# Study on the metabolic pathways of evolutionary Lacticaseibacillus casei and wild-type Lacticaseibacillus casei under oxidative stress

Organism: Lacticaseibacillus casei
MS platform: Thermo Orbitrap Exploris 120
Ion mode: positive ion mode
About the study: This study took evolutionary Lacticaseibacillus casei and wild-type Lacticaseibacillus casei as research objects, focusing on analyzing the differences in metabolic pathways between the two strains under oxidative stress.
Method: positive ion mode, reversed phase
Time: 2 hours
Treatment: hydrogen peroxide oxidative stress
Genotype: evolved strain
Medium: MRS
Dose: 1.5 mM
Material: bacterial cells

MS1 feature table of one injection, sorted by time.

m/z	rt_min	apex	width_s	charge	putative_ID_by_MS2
89.5066	0.02	5.4e8	2	1
98.5119	0.02	2.1e8	1	-
182.9850	0.02	2.0e8	1	1
141.9585	0.02	1.8e8	1	1
110.0199	0.02	1.4e8	1	-
113.9636	0.02	5.3e7	1	1
287.8886	0.02	4.4e7	1	1
88.5091	0.02	3.9e7	1	1
90.0083	0.02	3.8e7	1	-
111.0201	0.02	3.5e7	2	-
77.9987	0.02	3.0e7	1	-
154.9901	0.02	2.7e7	1	1
99.5122	0.02	2.7e7	4	-
159.9690	0.02	1.8e7	1	1
328.9151	0.02	1.6e7	1	1
99.5121	0.03	2.1e7	2	-
110.0200	0.10	2.0e7	1	-
89.5067	0.11	9.2e7	5	-
110.0200	0.12	2.0e7	3	-
110.0200	0.18	1.8e7	2	-
110.0200	0.21	1.9e7	2	-
110.0200	0.25	1.8e7	14	-
89.5067	0.34	7.3e7	5	-
89.5067	0.39	4.1e7	1	-
89.5067	0.43	5.6e7	2	-
98.5120	0.44	2.0e7	3	-
100.0757	0.46	1.6e7	9	-
89.5067	0.46	6.8e7	2	-
98.5120	0.46	2.3e7	3	-
110.0200	0.46	1.6e7	3	-
73.5316	0.48	1.5e7	1	-
82.5371	0.50	1.6e8	1	-
90.5258	0.50	7.8e7	1	-
74.5306	0.50	6.0e7	1	-
70.0126	0.50	3.1e7	1	-
125.9862	0.50	6.1e7	1	-
74.0321	0.50	4.9e7	1	-
95.0438	0.50	2.4e7	1	-
128.0192	0.50	1.6e7	1	-
83.5359	0.52	4.5e7	2	-
83.0375	0.52	3.7e7	3	-
73.5318	0.52	5.1e8	1	1
74.0335	0.52	3.4e7	3	-
123.0403	0.52	3.0e7	2	1
151.0353	0.52	1.8e8	3	1
110.0087	0.52	6.4e7	3	1
265.0156	0.52	2.9e7	3	-
82.0138	0.52	2.9e7	3	1
95.0438	0.52	2.8e7	2	-
128.0193	0.52	2.5e7	3	1
152.0359	0.52	2.0e7	3	1
223.9890	0.52	1.6e7	3	-
81.5206	0.53	3.9e8	2	-
82.5371	0.53	3.1e8	3	-
94.0451	0.53	1.7e8	3	1
90.5259	0.53	1.3e8	3	-
125.9863	0.53	1.1e8	3	1
74.5306	0.53	8.1e7	3	-
74.0323	0.53	6.7e7	3	-
70.0126	0.53	5.7e7	2	-
89.0083	0.53	5.5e7	3	-
102.0338	0.53	5.2e7	3	-
167.0128	0.53	4.9e7	3	1
83.5359	0.53	4.7e7	1	-
239.9666	0.53	3.7e7	3	1
82.0223	0.53	2.3e7	3	-
241.9996	0.53	2.3e7	3	-
98.0136	0.53	1.9e7	2	-
181.9882	0.53	1.9e7	3	1
94.5455	0.53	1.9e7	3	-
83.0388	0.53	1.7e7	1	-
84.9597	0.53	1.5e7	3	-
79.0179	0.53	1.5e7	3	-
83.0377	0.53	3.4e7	2	-
140.9617	0.53	2.5e7	3	-
73.5319	0.54	5.4e8	1	-
204.1343	0.54	2.0e7	2	1
232.1404	0.54	1.6e7	3	1
147.1128	0.54	3.6e8	2	1
130.0863	0.54	5.1e7	2	1	C6H12NO2+
133.0972	0.54	3.2e7	2	1
84.0808	0.54	3.1e7	1	1
163.1077	0.54	1.7e7	2	1	5-hydroxylysine, C6H14N2O3 [M+H]+
309.1657	0.55	6.0e7	2	1	fructosyl-lysine, C12H24N2O7 [M+H]+
156.0768	0.55	3.6e7	2	1	C6H10N3O2+
191.0767	0.57	3.1e7	2	1
207.0506	0.58	2.0e7	2	1
90.9767	0.58	3.8e7	3	-
226.9515	0.58	3.8e7	2	1
242.9255	0.59	6.4e7	2	1
197.1009	0.59	4.4e7	3	1
258.8994	0.59	3.2e7	2	1
219.0829	0.59	3.1e7	2	1
235.0568	0.59	2.8e7	2	1	C6H13KN4NaO2+
122.9246	0.59	2.7e7	2	-
378.9005	0.59	1.6e7	2	1
213.0749	0.59	2.9e7	3	1
296.0660	0.60	4.0e7	1	1	C8H20NO6P [M+K]+
175.1190	0.61	4.1e8	4	1
104.1069	0.61	3.1e8	2	1
280.0920	0.61	3.1e7	1	1	C8H20NO6P [M+Na]+
76.0393	0.61	2.0e7	1	-
337.1718	0.61	3.6e7	1	1	C12H25N4O7+
90.0549	0.62	4.9e8	2	1	C3H8NO2+
258.1100	0.62	2.6e8	2	1	C8H21NO6P+
106.0498	0.62	5.9e7	2	1	C3H7NO3 [M+H]+
133.0607	0.62	4.5e7	2	1
203.0525	0.62	4.0e7	4	1
195.0876	0.62	2.8e7	2	1
364.1214	0.62	2.1e7	1	1
104.0706	0.62	4.3e8	2	1	C4H10NO2+
266.1233	0.62	1.8e8	2	1	C10H20NO7+
120.0655	0.62	1.3e8	2	1	C4H10NO3+
87.0441	0.62	9.0e7	2	1	C4H7O2+
86.0600	0.62	6.6e7	2	1	C4H8NO+
252.1077	0.62	6.2e7	2	1	C9H18NO7+
234.0971	0.62	5.4e7	2	1	C9H16NO6+
134.0448	0.62	4.7e7	2	1	Aspartic acid, C4H7NO4 [M+H]+
102.0549	0.62	3.2e7	1	1
114.0661	0.62	2.1e7	1	1
176.1029	0.62	1.8e7	2	1
162.1124	0.62	1.8e7	2	1	C7H16NO3+
220.0815	0.62	1.7e7	2	1
148.0604	0.63	5.3e8	2	1
166.0532	0.63	1.3e8	2	1
342.1394	0.63	8.4e7	3	1
130.0499	0.63	5.8e7	2	1
114.0662	0.63	3.7e7	1	1
84.0444	0.63	2.3e7	3	1	C4H6NO+
310.1132	0.64	6.1e7	3	1
282.1183	0.64	2.8e7	3	1	C10H20NO8+
328.1060	0.64	2.3e7	2	1	C11H22NO8S+
118.0862	0.64	3.6e8	3	1
106.0499	0.64	2.2e7	2	-	C3H7NO3 [M+H]+
119.0896	0.64	2.0e7	2	1
205.0818	0.65	4.7e7	2	1
132.0767	0.65	1.9e7	2	1	Creatine, C4H9N3O2 [M+H]+
129.0658	0.65	1.6e7	2	1	C5H9N2O2+
147.0764	0.65	5.1e7	2	1	C5H11N2O3+
261.0369	0.65	4.2e7	3	1
70.0651	0.65	1.8e7	1	1
98.9842	0.66	1.7e8	3	-
182.0481	0.66	1.5e8	2	1
214.1298	0.66	5.7e7	2	1	C8H16N5O2+
244.1291	0.66	3.3e7	2	1	C10H18N3O4+
145.1084	0.66	2.0e7	2	1
116.0706	0.66	5.5e8	2	1	C5H10NO2+
117.0740	0.66	2.9e7	2	1
365.1055	0.66	2.7e7	2	1
70.0652	0.67	2.6e7	2	1
200.1393	0.67	1.8e7	2	1	C9H18N3O2+
258.1449	0.68	4.1e7	2	1	C11H20N3O4+
317.1456	0.68	2.2e7	2	1	C12H21N4O6+
267.1088	0.68	1.8e7	2	1	C11H15N4O4+
176.0918	0.68	5.5e7	2	1	C7H13NO4 [M+H]+
276.1190	0.68	4.6e7	2	1
203.1139	0.68	3.6e7	2	1	C7H15N4O3+
217.1183	0.68	3.5e7	2	1	C9H17N2O4+
246.1812	0.69	3.3e7	2	1	C11H24N3O3+
348.0705	0.69	2.6e7	3	1
200.6188	0.69	2.6e7	1	2
244.0928	0.69	2.3e7	1	-
324.0592	0.69	1.9e7	1	1
291.4789	0.69	1.6e7	1	3
104.0706	0.69	7.2e7	1	1	C4H10NO2+
218.1135	0.69	2.6e7	1	1
187.1077	0.70	4.8e7	2	1	C8H15N2O3+
136.0618	0.70	3.3e7	2	1
245.1132	0.70	2.1e7	2	1
272.6396	0.70	1.6e7	1	2
173.0921	0.70	6.3e7	2	1	C7H13N2O3+
270.1561	0.70	3.9e7	2	1	C11H20N5O3+
286.1508	0.70	3.3e7	2	1
228.1455	0.70	2.3e7	2	1	C9H18N5O2+
321.1722	0.70	2.1e7	2	2
343.1612	0.70	1.9e7	2	1	C14H23N4O6+
301.1506	0.70	1.8e7	2	1	C12H21N4O5+
285.6534	0.70	1.7e7	2	-
130.0975	0.71	2.1e7	2	-
219.0975	0.71	1.6e7	2	1
384.2063	0.71	1.6e7	2	2
175.1079	0.71	1.6e7	4	1	C7H15N2O3+
277.6559	0.71	1.5e7	2	2
118.0862	0.71	1.1e9	2	1
72.0808	0.71	3.0e8	2	1
235.1189	0.71	1.0e8	2	1	Cyclo(his-pro), C11H14N4O2 [M+H]+
280.1391	0.71	1.0e8	2	1	C11H22NO7+
202.1801	0.71	9.5e7	2	1	C11H24NO2+
119.0896	0.71	6.0e7	3	1
262.1285	0.71	2.9e7	2	1
130.0863	0.71	2.4e7	2	1	C6H12NO2+
175.1190	0.74	5.0e7	7	-
148.0604	0.76	3.7e7	5	-
258.1100	0.76	1.7e7	4	1	C8H21NO6P+
116.0706	0.77	3.4e7	5	1	C5H10NO2+
215.0162	0.77	5.5e7	4	1
72.0809	0.88	3.7e7	3	-
130.0499	0.88	3.0e7	4	1
89.5068	0.88	1.8e7	9	-
72.0808	0.92	9.8e7	2	1
118.0862	0.93	4.4e8	3	1
119.0896	0.93	2.4e7	2	1
219.0975	0.93	1.6e7	2	1
72.0808	0.94	1.3e8	1	1
224.1280	0.94	2.0e7	2	1	C12H18NO3+
262.1285	0.95	5.5e7	2	1	C11H20NO6+
325.0432	0.95	2.4e7	2	1
173.0920	0.95	2.0e7	2	1	C7H13N2O3+
201.0869	0.95	1.7e7	2	1	C8H13N2O4+
280.1390	0.95	1.9e8	2	1	C11H22NO7+
348.0703	0.95	1.8e8	2	1	C10H15N5O7P+
364.0653	0.95	9.1e7	2	1
215.0162	0.95	7.2e7	3	1
137.0458	0.95	5.5e7	1	1
124.0393	0.95	4.7e7	2	1
187.1077	0.95	3.0e7	2	1	C8H15N2O3+
175.1077	0.95	2.6e7	2	1	C7H15N2O3+
247.1288	0.95	2.3e7	2	1	Val-Glu, C10H18N2O5 [M+H]+
129.0182	0.95	2.0e7	2	1
270.1560	0.95	1.9e7	2	1	C11H20N5O3+
230.9901	0.95	1.7e7	3	1
290.1347	0.95	1.7e7	2	1
187.0713	0.95	1.6e7	2	-
170.0812	0.95	1.6e7	2	1	C8H11NO3 [M+H]+
301.1506	0.95	1.5e7	2	1	C12H21N4O5+
294.1183	0.95	1.5e7	2	1	C11H20NO8+
129.0659	0.95	1.5e7	2	-
202.1801	0.95	7.8e7	2	1
438.9803	0.95	1.7e7	2	1
235.1188	0.97	1.8e8	2	1	Cyclo(his-pro), C11H14N4O2 [M+H]+
182.0811	0.97	1.5e8	3	1
148.0967	0.97	2.5e7	2	1	C6H14NO3+
165.0545	0.97	1.9e7	3	1
219.1337	0.98	1.8e7	2	1	C9H19N2O4+
130.0498	0.99	5.1e8	2	1
259.0923	0.99	6.5e7	2	1	C10H15N2O6+
131.0531	0.99	2.9e7	2	1
84.0444	0.99	2.8e7	2	1	C4H6NO+
213.1232	1.00	1.6e7	6	1
346.0546	1.01	2.6e7	5	1
344.1339	1.02	4.9e7	3	1
243.1576	1.02	2.5e7	2	2
260.1604	1.03	3.2e7	2	1
89.5067	1.04	2.2e7	6	-
100.0757	1.04	1.6e7	17	1
246.1447	1.04	2.9e7	2	1	C10H20N3O4+
277.6557	1.05	2.8e7	2	2
430.1931	1.05	1.8e7	2	1	C17H28N5O8+
233.1131	1.05	1.6e7	2	1
304.1503	1.05	1.5e7	2	1
185.0920	1.05	5.0e7	3	1	C8H13N2O3+
233.1494	1.06	3.6e7	2	1
247.1287	1.06	2.7e7	2	1	C10H19N2O5+
205.1182	1.06	1.7e7	2	1
182.0810	1.06	1.4e9	2	1
165.0546	1.06	1.7e8	2	1
136.0757	1.06	7.5e7	2	1	C8H10NO+
315.1663	1.08	4.3e7	2	1	C13H23N4O5+
214.6343	1.09	4.3e7	2	2
226.1549	1.09	1.4e8	1	1	C11H20N3O2+
221.0920	1.09	4.9e7	2	1	C11H13N2O3+
490.2143	1.09	1.6e7	2	1	C19H32N5O10+
189.1233	1.09	3.0e7	2	1
260.1967	1.09	1.9e7	2	1	C12H26N3O3+
321.1719	1.10	3.2e7	3	2
284.0988	1.11	9.0e7	2	1
152.0566	1.11	1.5e7	2	-	C5H6N5O+
86.0964	1.11	7.5e8	1	1	C5H12N+
132.1018	1.12	2.4e9	2	1	C6H14NO2+
133.1051	1.12	1.6e8	2	1
175.1076	1.12	1.1e8	2	1
269.0878	1.12	8.4e7	2	1
137.0457	1.12	7.3e7	2	1
121.0647	1.12	2.0e7	2	1	C8H9O+
129.1022	1.12	1.6e7	2	1
219.1337	1.12	2.5e7	2	1
86.0964	1.13	6.0e8	2	-	C5H12N+
246.1447	1.14	2.7e7	2	1	C10H20N3O4+
341.6850	1.14	2.4e7	2	2
254.1610	1.15	7.2e7	2	1
237.0868	1.15	2.6e7	2	1	C11H13N2O4+
89.5067	1.15	2.2e7	2	-
233.1131	1.15	2.0e7	2	1	C9H17N2O5+
185.0920	1.15	3.9e7	2	1	C8H13N2O3+
247.1287	1.15	2.7e7	2	1
229.1181	1.15	1.6e7	2	1	C10H17N2O4+
239.1025	1.15	1.6e7	2	1
294.1545	1.16	5.3e8	2	1
276.1440	1.16	1.4e8	3	1
261.1443	1.16	1.1e8	2	1	C11H21N2O5+
303.1662	1.16	1.7e7	2	1	C12H23N4O5+
86.0964	1.17	6.3e8	1	-
212.1028	1.17	3.7e7	2	1	C9H14N3O3+
195.0763	1.17	2.6e7	2	1	C9H11N2O3+
132.1017	1.18	3.8e9	3	1	C6H14NO2+
86.0964	1.18	9.4e8	3	1
133.1051	1.18	2.5e8	3	1
87.0997	1.18	5.2e7	3	1
86.0964	1.23	1.7e8	2	-
384.2059	1.23	3.0e7	4	2
237.0868	1.23	2.0e7	3	1	C11H13N2O4+
203.1389	1.24	4.4e7	3	1	C9H19N2O3+
89.5067	1.24	2.7e7	3	-
215.1388	1.24	8.2e7	3	1
261.1444	1.27	4.7e7	3	1	C11H21N2O5+
155.0815	1.28	1.9e8	3	1
385.1954	1.28	1.8e7	4	2
189.1233	1.29	9.3e7	3	1
303.1663	1.29	1.6e7	3	1	C12H23N4O5+
254.1610	1.31	2.2e8	3	1	C11H20N5O2+
203.0815	1.31	2.2e7	3	1	C11H11N2O2+
221.0920	1.32	4.6e7	3	1	C11H13N2O3+
89.5067	1.36	3.5e7	6	-
317.1820	1.36	2.0e7	3	1	C13H25N4O5+
100.0757	1.38	1.5e7	11	-
278.6637	1.42	1.8e7	5	2
251.1503	1.44	2.9e7	3	1
189.1234	1.44	3.0e7	3	1
89.5068	1.46	3.6e7	6	-
239.1027	1.48	2.3e7	3	1	Gly-Tyr, C11H14N2O4 [M+H]+
89.5068	1.49	3.8e7	2	-
88.0757	1.52	4.0e7	1	-	C4H10NO+
246.1448	1.53	3.3e7	3	1
88.0757	1.53	5.2e7	3	1	C4H10NO+
89.5067	1.53	3.6e7	1	-
199.1077	1.59	3.3e7	4	1
89.5068	1.61	3.8e7	4	-
215.1390	1.61	1.5e7	27	-	Valylproline, C10H18N2O3 [M+H]+
89.5068	1.63	3.5e7	1	-
217.1546	1.65	4.2e7	3	1
470.2359	1.72	1.7e7	7	2
183.6104	1.78	3.2e7	11	2
89.5067	1.83	3.7e7	7	-
211.1076	1.83	3.2e7	4	1
89.5067	1.90	3.6e7	2	-
279.1338	1.91	1.6e7	3	1
328.1390	1.93	8.1e7	4	1
100.0756	1.93	4.7e7	4	1
120.0807	1.94	8.1e7	1	1	C8H10N+
431.2247	1.94	2.0e7	3	1	C17H31N6O7+
120.0807	1.96	2.7e8	2	1	C8H10N+
121.0841	1.96	2.4e7	4	1
166.0861	1.97	2.2e9	4	1	C9H12NO2+
272.1603	1.97	2.0e7	7	1
169.0970	1.98	2.0e7	5	1
89.5067	2.02	2.8e7	3	-
89.5067	2.07	3.5e7	3	-
221.0920	2.09	3.4e7	5	1	C11H13N2O3+
89.5067	2.12	3.7e7	7	-
89.5068	2.16	3.5e7	2	-
89.5067	2.20	3.7e7	6	-
317.1820	2.25	1.5e7	4	1	C13H25N4O5+
89.5066	2.29	3.1e7	1	-
189.1233	2.32	5.4e7	3	1	C8H17N2O3+
344.1816	2.33	2.5e7	5	1	C15H26N3O6+
260.1604	2.34	1.7e7	3	1	C11H22N3O4+
89.5067	2.34	3.6e7	3	-
227.1026	2.39	2.2e7	5	1
89.5067	2.40	3.4e7	5	-
343.1976	2.42	3.1e7	5	1	C15H27N4O5+
89.5067	2.46	3.2e7	1	-
89.5068	2.47	2.9e7	2	-
89.5067	2.51	3.1e7	7	-
240.1805	2.51	1.9e7	4	1	C10H26NO5+
195.1226	2.52	2.7e7	4	1
418.7222	2.54	1.5e7	12	-
89.5067	2.62	2.7e7	3	-
89.5067	2.66	2.4e7	3	-
189.1233	2.69	9.5e7	3	1
89.5068	2.71	2.4e7	11	-
242.1862	2.72	2.6e7	3	1	C12H24N3O2+
359.1925	2.76	3.8e7	7	1	C15H27N4O6+
390.2117	2.76	3.9e7	3	2
229.1546	2.77	4.4e7	3	1
332.1817	2.78	2.1e7	2	1
351.1826	2.79	5.2e7	2	2
247.1289	2.81	1.5e7	2	1	aspartylleucine, C10H18N2O5 [M+H]+
327.1903	2.81	2.0e7	2	2
276.1708	2.81	1.6e7	2	1	C15H22N3O2+
629.2897	2.82	1.6e7	2	1
718.8241	2.85	1.0e8	2	2
331.1977	2.85	4.9e7	2	1	C14H27N4O5+
279.1339	2.85	3.4e7	3	1	tyrosyl-proline, C14H18N2O4 [M+H]+
371.2290	2.85	1.8e7	2	1	C17H31N4O5+
471.2565	2.85	1.8e7	2	1	C20H35N6O7+
446.2246	2.87	2.5e7	3	-
690.3133	2.87	2.2e7	2	2
263.6345	2.87	7.5e7	2	2
446.7354	2.87	6.1e7	2	2
254.6292	2.87	5.0e7	2	2
589.7939	2.87	2.7e7	3	2
532.2678	2.87	2.2e7	2	2
586.2704	2.88	1.8e7	2	2
292.6736	2.88	3.5e7	3	2
414.2346	2.89	9.3e7	2	1
362.7086	2.89	8.1e7	2	2
547.7649	2.89	3.3e7	2	2
582.3245	2.89	2.4e7	2	1	C26H44N7O8+
344.1816	2.90	5.1e7	2	1
434.1957	2.91	1.6e7	2	2
